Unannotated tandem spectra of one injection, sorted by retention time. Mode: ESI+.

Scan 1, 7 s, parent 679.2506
365.1359:100 337.1047:48 366.1398:28 338.1073:13

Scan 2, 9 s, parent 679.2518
365.1363:100 337.1053:52 366.1398:20 338.1087:10

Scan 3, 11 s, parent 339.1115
337.1051:100 105.0321:22 163.0755:16 339.1127:6 149.0585:4

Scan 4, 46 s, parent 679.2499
365.1362:100 337.1050:46 366.1400:25 338.1067:14

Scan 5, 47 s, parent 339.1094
337.1053:100 105.0329:20 163.0760:20 84.0793:9 130.0872:7 244.1654:7 215.0207:7 95.0472:6 337.0621:6 157.0843:6 169.1164:5 127.0882:4

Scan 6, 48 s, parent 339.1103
337.1041:100 105.0334:25 163.0728:19 339.1145:8 215.0237:8 189.0434:6 219.0143:6 130.0881:5 223.0338:4 155.0674:4

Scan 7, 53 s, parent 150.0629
105.0342:100 95.0483:33 77.0381:23 106.0470:6 106.0375:5

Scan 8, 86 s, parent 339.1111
337.1041:100 105.0337:24 163.0745:17 339.1091:7 149.0587:5 139.0394:5 231.0543:4 213.0431:4 215.0197:4

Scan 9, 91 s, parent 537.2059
337.1045:100 338.1079:16 225.1109:12 223.0938:5

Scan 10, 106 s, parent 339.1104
337.1032:100 105.0326:37 163.0732:12

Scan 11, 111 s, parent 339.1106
337.1048:100 105.0329:33 163.0735:15 221.0378:5 339.1083:5 219.0546:4

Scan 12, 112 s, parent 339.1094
337.1045:100 105.0329:31 163.0753:18 215.0245:7 217.0381:6 149.0588:6 339.1115:5

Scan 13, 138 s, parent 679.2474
365.1346:100 337.1042:65 366.1382:24 338.1078:11

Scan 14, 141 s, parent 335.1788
149.0598:100 167.0693:83 150.0623:65 105.0331:45 137.0593:41 106.0360:12 215.0224:11 138.0627:10 219.0538:8 168.0710:8 288.0964:6 151.0656:6 221.1021:5 243.0563:5 207.0466:5 243.1054:5 197.0119:4 261.0677:4 110.0671:4 179.0003:4 240.1689:4

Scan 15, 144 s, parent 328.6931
149.0589:100 105.0329:24 244.1643:10 84.0797:5 130.0862:5 277.1912:5 104.0528:5

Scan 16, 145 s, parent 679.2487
365.1349:100 337.1034:52 366.1393:18 338.1092:11

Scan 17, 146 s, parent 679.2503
365.1357:100 337.1036:54 366.1396:21 338.1085:11

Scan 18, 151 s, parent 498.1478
185.0804:100 153.0535:21 209.0795:10 186.0842:9 154.0623:8 170.0563:7 115.0385:6 227.0912:5 197.0776:5 251.1255:5 194.0571:5 133.0482:5 125.0585:4 268.0720:4 263.0919:4

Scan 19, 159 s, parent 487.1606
301.0722:100 209.0784:44 302.0756:16 261.0617:5 303.0704:4

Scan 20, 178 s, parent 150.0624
105.0344:100 95.0487:37 77.0384:20 106.0381:8

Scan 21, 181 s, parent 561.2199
387.1315:100 249.0639:75 231.0534:39 388.1349:18 296.1234:14 86.0959:12 213.0443:11 279.0965:10 262.0698:9 250.0683:7 237.0855:7 337.1042:6 405.1429:6 157.0971:5 171.1115:5 182.0804:5 232.0564:4 143.1172:4

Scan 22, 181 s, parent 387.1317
231.0533:100 249.0646:99 213.0435:34 232.0571:9 195.0335:7 250.0673:6 149.0953:6 209.1529:5 385.2177:4 387.1323:4 193.0382:4 267.0723:4

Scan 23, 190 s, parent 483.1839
481.2600:100 181.0505:36 205.0847:13 267.1551:11 207.1034:9 281.1335:6 265.1054:5 182.0541:4 481.1827:4 219.1016:4

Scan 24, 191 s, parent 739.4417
739.4447:100 353.1820:10 354.1864:4 175.1149:4 240.0920:3 395.1140:3 181.0535:3 271.1826:3 365.1371:3

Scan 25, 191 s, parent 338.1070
338.1100:100 142.1220:36 229.1530:32 110.0700:29 125.0960:29 70.0636:28 169.0954:26 319.1447:26 105.0319:24 86.0945:21 215.0250:21 163.0728:18 181.0480:17 247.0871:17 166.0856:17 123.0775:16

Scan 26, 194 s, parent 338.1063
338.1057:100 105.0320:22 167.0717:18 164.1086:17 197.0045:17 125.0556:17

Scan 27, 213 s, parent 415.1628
263.0796:100 245.0690:94 227.0585:28 264.0829:11 246.0723:8 281.0890:6 415.1645:6 221.1275:6 173.0596:6 209.0482:5 217.0848:4

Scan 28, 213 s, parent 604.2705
415.1631:100 263.0797:61 245.0692:25 416.1667:20 264.0826:6 227.0587:6 433.1730:5 281.0897:5 417.1657:4

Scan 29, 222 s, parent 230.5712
215.0221:100 105.0333:90 197.0115:63 149.0591:43 179.0012:34 160.9902:15 95.0479:12 106.0369:9 77.0383:8 216.0260:7 150.0632:7 163.0275:6 198.0158:6 181.0383:4

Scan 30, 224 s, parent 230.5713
215.0222:100 105.0331:95 197.0117:69 149.0591:38 179.0008:38 160.9909:16 95.0486:13 106.0370:10 216.0267:9 163.0272:8 77.0384:8 181.0375:6 150.0620:5 198.0149:4

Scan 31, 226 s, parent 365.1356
365.1380:100 349.2016:82 215.0220:68 105.0331:48 285.0659:47 363.1760:46 195.0681:31 267.0497:28 251.1265:27 186.0613:26 197.0096:26 353.1118:26 179.0005:25 149.0597:23 163.0261:17 181.0876:17 135.0786:17 350.2052:13 107.0489:13 98.9742:13 223.0773:13 282.1030:12 267.0851:12 249.1097:12 199.0751:12 91.0581:11 167.0324:11 151.0731:11 211.0784:10 331.1925:10

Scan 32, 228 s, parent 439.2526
233.0777:100 437.2496:36 437.2164:19 231.0983:13 301.0935:11 89.0598:9 283.0893:6 133.0837:6 247.0844:5 283.0216:5 436.2435:5 149.0573:5 215.0227:5 124.0781:5

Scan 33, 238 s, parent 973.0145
263.1380:100 235.1430:88 973.0183:60 245.1848:50 850.4222:49 850.9250:49 362.2087:36 136.0748:34 86.0960:33 733.3754:32 620.2908:30 729.3566:28 243.1333:25 906.9639:23 491.2495:23 264.1423:21 861.4709:21 851.4225:20 729.8639:19 785.9055:18 786.4052:18 358.1577:17 907.4687:16 215.1389:15 734.3727:14 236.1465:14 246.1880:14 374.2273:13 885.4557:13 967.4749:12 730.3654:12 641.2816:11 907.9636:11 132.1001:11 399.1528:11 771.9022:10

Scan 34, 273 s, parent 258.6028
105.0327:100 215.0225:45 163.0741:31 197.0111:27 179.0001:13 106.0362:11 95.0477:7 164.0786:5

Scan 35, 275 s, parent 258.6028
105.0329:100 215.0220:45 163.0752:43 197.0119:23 123.0803:18 179.0011:12 160.9911:10 106.0359:9 164.0774:6 95.0501:6 149.0130:5 95.0833:5

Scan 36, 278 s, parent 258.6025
105.0326:100 215.0221:91 197.0116:61 179.0012:34 163.0742:32 160.9908:13 106.0365:9 216.0267:7 191.0583:5 233.0333:4

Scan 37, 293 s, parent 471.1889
263.0795:100 471.1890:96 301.0953:71 245.0683:70 319.1063:36 227.0585:21 261.1096:18 264.0825:13 302.0984:12 259.0857:12 283.0844:12 245.1381:10 246.0720:9 227.1286:8 121.0996:7 320.1123:7 281.0892:6 209.0502:5 125.0934:5 189.1127:5 133.0979:4 233.0798:4

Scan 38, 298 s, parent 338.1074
338.1067:100 105.0326:49 336.1848:48 135.0797:37 247.0856:35 245.0715:34 215.0240:29 109.1009:29 336.2435:28 125.0958:28 217.0751:27 197.0121:27 133.1017:26 107.0835:25 183.1001:25 153.0910:23 149.0947:23 165.0893:23 285.0992:23 83.0847:22 137.0574:22 119.0856:22 151.1122:21

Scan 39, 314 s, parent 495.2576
493.2395:100 305.1381:64 249.1082:47 323.1489:23 291.1220:20 493.3082:13 306.1411:11 207.0653:11 245.1352:9 292.1283:8 267.1211:8 125.0952:8 250.1103:8 167.0694:7 324.1539:7 109.1008:7 137.0950:6 149.0574:5 183.0629:5 249.0733:5 215.0207:5 273.1112:5 189.1176:5 305.0872:5 163.1127:4 277.1407:4 107.0863:4 171.1134:4 177.0539:4 263.0811:4 287.1277:4 149.0949:4

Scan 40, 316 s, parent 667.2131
337.1043:100 353.0981:82 609.2513:38 227.1421:26 335.1837:22 354.1016:22 338.1048:19 549.2281:15 353.1942:13 287.1638:11 335.2191:11 353.2285:10 351.2137:8 489.2113:8 351.1806:8 665.3889:7 429.1853:7 169.0988:6 337.2033:5 610.2591:5 369.1677:5 550.2349:5 369.1908:5

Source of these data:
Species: Homo sapiens
Acquired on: maXis
Preparation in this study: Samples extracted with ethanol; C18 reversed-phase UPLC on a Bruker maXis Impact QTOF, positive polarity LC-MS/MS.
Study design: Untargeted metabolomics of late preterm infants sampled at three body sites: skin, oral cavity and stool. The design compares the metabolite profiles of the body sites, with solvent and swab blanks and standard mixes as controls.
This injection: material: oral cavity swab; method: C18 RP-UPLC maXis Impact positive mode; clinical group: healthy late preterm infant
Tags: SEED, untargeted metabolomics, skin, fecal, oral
